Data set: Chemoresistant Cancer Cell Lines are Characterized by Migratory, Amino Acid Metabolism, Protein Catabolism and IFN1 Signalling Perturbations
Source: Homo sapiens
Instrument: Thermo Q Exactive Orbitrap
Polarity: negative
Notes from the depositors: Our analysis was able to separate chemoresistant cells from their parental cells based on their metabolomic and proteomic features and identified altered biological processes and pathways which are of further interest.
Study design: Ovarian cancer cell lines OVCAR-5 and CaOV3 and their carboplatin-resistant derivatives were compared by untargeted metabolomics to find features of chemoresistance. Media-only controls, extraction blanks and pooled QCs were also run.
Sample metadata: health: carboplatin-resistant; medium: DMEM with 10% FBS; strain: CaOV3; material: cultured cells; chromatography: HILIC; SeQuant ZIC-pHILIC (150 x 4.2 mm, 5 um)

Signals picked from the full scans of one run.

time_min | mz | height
12.60 | 527.3402 | 7.0e5
12.60 | 787.8060 | 6.3e5
12.60 | 655.2897 | 5.6e5
12.62 | 707.7687 | 1.5e6
12.62 | 273.9248 | 1.2e6
12.62 | 833.7409 | 1.0e6
12.62 | 714.8151 | 9.7e5
12.62 | 686.2792 | 7.1e5
12.62 | 485.3517 | 5.6e5
12.63 | 96.9879 | 1.7e6
12.63 | 705.7959 | 1.6e6
12.63 | 758.7751 | 1.2e6
12.63 | 613.2971 | 1.1e6
12.63 | 811.7578 | 9.7e5
12.63 | 800.7719 | 8.5e5
12.63 | 274.8005 | 8.4e5
12.63 | 983.6694 | 8.1e5
12.63 | 123.9707 | 7.1e5
12.63 | 274.9256 | 6.3e5
12.63 | 1015.6728 | 6.0e5
12.65 | 674.7955 | 1.9e6
12.65 | 188.9215 | 9.3e5
12.65 | 116.9342 | 8.2e5
12.65 | 661.8342 | 8.1e5
12.65 | 932.6900 | 7.4e5
12.66 | 526.8385 | 3.8e6
12.66 | 652.8133 | 1.2e6
12.66 | 666.2791 | 1.0e6
12.66 | 548.8244 | 6.9e5
12.66 | 866.7149 | 6.8e5
12.66 | 463.8704 | 6.3e5
12.68 | 897.7063 | 1.2e6
12.68 | 732.0921 | 7.4e5
12.69 | 493.8675 | 1.4e6
12.69 | 769.7686 | 1.0e6
12.69 | 739.2595 | 7.7e5
12.69 | 992.6851 | 6.8e5
12.69 | 906.7341 | 6.1e5
12.71 | 877.7056 | 1.1e6
12.71 | 716.7881 | 9.9e5
